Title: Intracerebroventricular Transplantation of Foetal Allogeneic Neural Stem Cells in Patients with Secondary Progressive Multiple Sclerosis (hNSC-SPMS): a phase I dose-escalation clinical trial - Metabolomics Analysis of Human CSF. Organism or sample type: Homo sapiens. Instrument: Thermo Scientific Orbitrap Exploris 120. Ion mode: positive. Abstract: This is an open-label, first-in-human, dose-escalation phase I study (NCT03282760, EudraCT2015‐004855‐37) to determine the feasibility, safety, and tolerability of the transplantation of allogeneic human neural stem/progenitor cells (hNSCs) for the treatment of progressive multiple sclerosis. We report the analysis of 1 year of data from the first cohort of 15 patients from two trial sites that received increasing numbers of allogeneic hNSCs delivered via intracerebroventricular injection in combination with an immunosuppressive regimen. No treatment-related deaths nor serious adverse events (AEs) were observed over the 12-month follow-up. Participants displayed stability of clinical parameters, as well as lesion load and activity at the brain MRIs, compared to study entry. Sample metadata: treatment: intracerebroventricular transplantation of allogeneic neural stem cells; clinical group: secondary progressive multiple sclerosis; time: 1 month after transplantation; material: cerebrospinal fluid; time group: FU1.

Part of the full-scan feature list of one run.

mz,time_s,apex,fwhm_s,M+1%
711.1292,151,2.1e5,1,-
516.0226,151,1.6e5,2,72
589.3548,151,1.2e5,4,84
622.3872,151,1.1e5,3,-
141.9586,151,1.0e5,4,-
563.6003,151,8.9e4,3,-
550.4059,152,3.9e5,2,79
477.3585,152,3.6e5,3,55
645.4661,152,3.3e5,2,82
616.7225,152,3.1e5,4,107
550.0454,152,2.5e5,2,73
471.3227,152,2.5e5,2,-
564.7207,152,2.5e5,2,69
501.3468,152,2.0e5,2,63
740.5264,152,1.6e5,2,-
481.3061,152,1.2e5,2,-
112.0181,152,1.1e5,5,-
579.7308,152,1.1e5,2,-
906.8262,152,1.1e5,4,-
560.1318,152,1.0e5,6,-
816.0508,152,1.0e5,4,-
600.4687,152,9.2e4,2,-
649.4142,152,8.2e4,2,-
553.3491,152,5.8e5,4,86
551.6972,152,5.2e5,4,94
720.9910,152,4.3e5,3,86
488.3235,152,3.7e5,3,69
568.6932,152,3.3e5,3,-
544.3702,152,2.8e5,3,48
626.9339,152,2.7e5,3,-
490.6442,152,2.4e5,3,-
551.3555,152,1.6e5,2,-
123.9645,152,1.6e5,9,-
505.6538,152,1.6e5,3,-
680.0959,152,1.5e5,3,86
746.5632,152,1.4e5,2,-
684.9166,152,1.3e5,2,-
520.3295,152,1.3e5,2,-
449.0787,152,1.2e5,3,-
639.4304,152,1.1e5,4,-
527.0766,152,1.1e5,2,-
653.4128,152,1.1e5,3,-
678.7786,152,1.1e5,3,-
693.4545,152,1.0e5,3,-
635.1482,152,9.2e4,5,-
629.1950,152,9.1e4,3,-
158.0964,152,8.9e4,6,-
744.8522,152,8.7e4,3,-
576.3458,152,8.4e4,3,-
562.3609,152,8.3e4,2,-
723.9705,152,4.2e5,5,19
751.5183,152,4.1e5,3,48
605.4239,152,3.1e5,3,37
615.0706,152,2.8e5,3,97
145.9855,152,2.7e5,7,-
121.9663,152,2.6e5,6,-
103.9556,152,1.5e5,6,-
110.5219,152,8.2e4,4,-
623.4530,153,1.5e5,4,-
457.8231,153,9.5e5,3,46
634.1510,153,1.8e5,6,-
858.1866,153,1.3e5,3,73
489.9753,153,6.6e5,4,85
561.1109,153,4.7e5,2,46
303.2529,153,3.9e5,1,-
285.2424,153,3.0e5,1,-
463.3031,153,2.2e5,2,-
449.3097,153,1.8e5,2,-
488.9924,153,1.6e5,4,-
629.9132,153,1.2e5,3,-
593.1575,153,1.0e5,2,-
507.3293,153,9.2e4,1,-
617.4164,153,8.5e4,2,100
664.4375,153,8.0e4,2,-
419.2768,153,2.2e5,2,-
628.1952,153,1.3e5,4,-
522.3571,154,1.3e5,2,84
535.3701,154,1.2e5,2,79
534.8524,154,1.0e5,2,-
537.0217,154,4.9e5,2,79
534.3513,154,4.4e5,4,-
475.2997,154,3.6e5,2,65
602.0473,154,3.3e5,3,75
600.7299,154,2.3e5,3,-
528.3927,154,1.8e5,2,-
585.7199,154,1.8e5,1,79
375.2506,154,1.7e5,2,-
663.7689,154,1.3e5,3,81
524.6669,154,1.2e5,1,-
363.2506,154,1.1e5,1,-
601.0643,154,1.1e5,3,-
567.3416,154,8.5e4,2,-
603.9176,154,7.3e5,2,74
438.2877,154,6.6e5,2,20
538.6735,154,5.3e5,3,95
698.9780,154,4.8e5,2,72
523.9982,154,3.0e5,2,-
435.8099,154,2.8e5,1,-
522.3462,154,2.3e5,1,92
587.3718,154,2.3e5,5,84
431.0680,154,1.5e5,3,-
794.0391,154,1.2e5,3,-
637.1095,154,1.0e5,1,-
519.8790,154,8.5e4,1,-
508.8572,154,2.7e5,1,-
459.3290,154,1.0e5,1,-
707.4921,155,3.1e5,3,39
711.1285,155,3.1e5,2,46
819.0317,155,2.2e5,2,-
281.0512,155,8.8e5,2,-
723.4688,155,8.2e5,5,30
248.0589,155,8.0e5,2,-
241.0743,155,7.6e5,2,-
467.1243,155,6.7e5,2,-
774.5025,155,6.1e5,2,52
322.0777,155,6.1e5,2,-
168.0550,155,5.0e5,2,-
415.3032,155,2.7e5,1,-
650.7453,155,2.1e5,4,83
301.0586,155,1.9e5,2,-
561.3974,155,1.7e5,2,-
735.4485,155,1.4e5,2,-
470.0897,155,8.6e5,2,33
449.1133,155,7.8e5,2,-
355.0699,155,7.3e5,2,27
508.1890,155,5.3e5,2,21
150.0444,155,5.1e5,1,-
796.5156,155,4.9e5,2,83
543.0720,155,4.8e5,2,-
438.7895,155,4.5e5,2,-
227.9549,155,4.3e5,1,-
177.0398,155,3.6e5,1,-
73.0465,155,3.3e5,1,-
191.0709,155,3.1e5,1,-
300.0612,155,2.9e5,2,-
270.9777,155,2.7e5,2,-
264.0902,155,2.7e5,2,-
207.0329,155,2.4e5,1,-
517.0502,155,2.3e5,2,-
636.0703,155,2.1e5,5,-
151.0417,155,1.9e5,2,-
469.0831,155,1.9e5,2,-
249.0585,155,1.8e5,1,-
897.6131,155,1.6e5,4,-
147.0643,155,1.6e5,1,-
338.1090,155,1.5e5,2,-
327.2507,156,5.0e5,1,-
484.1513,156,4.2e5,2,-
713.1073,156,3.3e5,2,-
869.5623,156,2.2e5,2,132
665.4209,156,2.1e5,7,-
818.5293,156,1.9e5,2,-
375.0952,156,1.9e5,2,-
891.5762,156,1.7e5,2,-
711.0575,156,1.6e5,1,-
174.0401,156,1.6e5,2,-
226.0601,156,8.7e4,1,-
69.0446,156,8.1e4,8,-
775.0044,156,3.8e5,2,82
752.4901,156,3.7e5,4,88
853.5866,156,3.0e5,3,65
468.1241,156,1.4e5,2,-
74.0964,156,9.0e5,5,-
770.8513,156,3.6e5,4,-
838.8389,156,3.2e5,4,-
625.9307,156,3.1e5,2,39
698.9780,156,2.6e5,2,-
140.0683,156,2.0e5,2,-
553.3492,156,1.4e5,2,-
604.9210,156,1.3e5,2,-
80.0369,156,1.1e5,4,-
285.2425,156,2.6e5,1,-
437.1937,156,2.5e5,1,-
705.2121,156,1.2e5,5,-
500.8452,156,1.0e5,1,-
708.4547,156,9.1e4,2,-
676.9648,157,4.9e5,2,41
303.2530,157,2.8e5,1,-
781.1884,157,1.9e5,4,-
283.2244,157,1.6e5,1,-
552.8836,157,1.3e5,2,-
772.0250,157,1.2e5,2,-
693.4760,157,1.2e5,2,-
698.1262,157,9.1e4,2,-
270.2791,157,5.1e5,1,-
561.1109,157,4.1e5,3,54
522.3464,157,3.1e5,2,100
446.2850,157,2.6e5,1,-
585.7201,157,2.1e5,2,88
435.8099,157,2.1e5,2,-
538.6733,157,1.9e5,2,98
443.8073,157,1.9e5,1,-
537.0217,157,1.8e5,2,-
123.9645,157,1.5e5,5,-
147.9837,157,1.3e5,8,-
656.4183,157,1.1e5,2,-
699.9817,157,9.9e4,2,-
523.9981,157,3.9e5,2,90
545.0795,157,3.4e5,1,34
572.6962,157,2.8e5,4,99
